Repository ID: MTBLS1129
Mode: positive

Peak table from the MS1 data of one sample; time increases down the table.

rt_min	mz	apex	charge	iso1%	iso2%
7.55	383.203	4.5e3	-	-	-
7.55	359.240	3.8e3	-	-	-
7.55	352.175	3.5e3	-	-	-
7.55	311.152	3.2e3	-	-	-
7.55	343.286	1.5e4	-	-	-
7.55	605.549	9.1e3	-	-	-
7.55	310.309	3.6e3	-	-	-
7.55	560.413	3.3e3	-	-	-
7.55	632.470	2.4e3	-	-	-
7.55	271.154	2.3e3	-	-	-
7.56	719.691	1.1e4	-	-	-
7.57	714.464	1.1e4	1	41	-
7.57	473.191	9.5e3	1	24	-
7.57	307.127	3.6e3	-	-	-
7.57	588.450	2.3e3	-	-	-
7.58	740.478	4.4e3	-	-	-
7.58	484.469	3.7e3	1	37	-
7.58	218.148	3.2e3	-	-	-
7.58	417.201	3.0e3	-	-	-
7.58	429.151	2.6e3	-	-	-
7.58	221.154	1.3e4	-	-	-
7.58	327.216	1.3e4	-	-	-
7.58	669.415	1.1e4	1	34	10
7.58	789.618	9.8e3	-	-	-
7.58	733.377	7.4e3	1	44	-
7.58	411.181	6.7e3	1	22	-
7.58	706.585	5.2e3	-	-	-
7.58	259.170	4.7e3	-	-	-
7.58	365.157	3.7e3	-	-	-
7.58	358.163	3.0e3	-	-	-
7.58	655.496	2.8e3	1	39	-
7.58	220.023	2.6e3	-	-	-
7.58	428.172	2.5e3	-	-	-
7.58	115.055	2.4e3	-	-	-
7.58	203.179	2.4e3	-	-	-
7.58	135.118	2.3e3	-	-	-
7.59	603.533	1.0e4	1	40	-
7.59	359.166	9.9e3	1	22	-
7.59	768.570	9.2e3	-	-	-
7.59	235.169	8.5e3	-	-	-
7.59	305.565	8.0e3	-	-	-
7.59	687.386	5.1e3	-	-	-
7.59	207.138	4.9e3	-	-	-
7.59	633.518	4.7e3	1	39	-
7.59	133.063	4.3e3	-	-	-
7.59	796.602	3.0e3	-	-	-
7.59	689.385	2.4e3	-	-	-
7.59	128.062	2.3e3	-	-	-
7.59	414.275	2.3e3	-	-	-
7.59	744.575	6.1e3	-	-	-
7.59	752.522	4.5e3	1	32	-
7.59	225.914	4.1e3	-	-	-
7.60	365.163	3.6e3	-	-	-
7.60	506.490	3.1e3	-	-	-
7.60	599.501	2.8e3	-	-	-
7.60	716.528	3.6e3	-	-	-
7.60	284.910	3.6e3	-	-	-
7.61	578.517	4.4e3	-	-	-
7.61	480.342	3.7e3	-	-	-
7.61	236.070	3.0e3	-	-	-
7.61	84.961	2.5e3	-	-	-
7.61	715.386	2.5e3	1	46	-
7.62	313.274	4.6e3	-	-	-
7.62	256.266	2.4e3	-	-	-
7.62	721.580	2.3e3	-	-	-
7.62	505.348	2.3e3	-	-	-
7.62	425.287	1.6e4	-	-	-
7.62	768.561	6.3e3	-	-	-
7.62	560.416	3.6e3	-	-	-
7.62	448.364	3.2e3	-	-	-
7.62	171.148	3.2e3	-	-	-
7.63	111.091	3.8e3	-	-	-
7.63	384.310	3.6e3	-	-	-
7.63	516.384	4.4e3	-	-	-
7.64	629.545	3.6e3	-	-	-
7.64	243.883	2.4e3	-	-	-
7.65	217.104	7.7e3	-	-	-
7.65	247.167	3.6e3	-	-	-
7.65	559.383	2.4e3	-	-	-
7.66	369.209	5.6e3	-	-	-
7.66	387.183	8.2e3	1	24	33
7.67	375.226	5.8e3	1	20	-
7.67	400.304	4.3e3	-	-	-
7.68	546.485	8.8e3	1	42	-
7.68	812.609	7.4e3	-	-	-
7.68	577.519	7.7e3	-	-	-
7.68	601.517	4.7e3	-	-	-
7.68	774.611	3.6e3	-	-	-
7.69	319.197	1.6e4	-	-	-
7.69	782.845	1.4e4	-	-	-
7.69	335.165	1.0e4	1	22	-
7.69	876.569	5.9e3	1	43	30
7.69	344.241	4.6e3	1	31	22
7.69	769.565	4.4e3	-	-	-
7.69	393.199	4.0e3	-	-	-
7.69	639.388	3.9e3	1	46	-
7.69	778.536	3.7e3	-	-	-
7.69	175.148	3.6e3	-	-	-
7.69	909.540	3.5e3	-	-	-
7.69	599.501	3.2e3	1	50	-
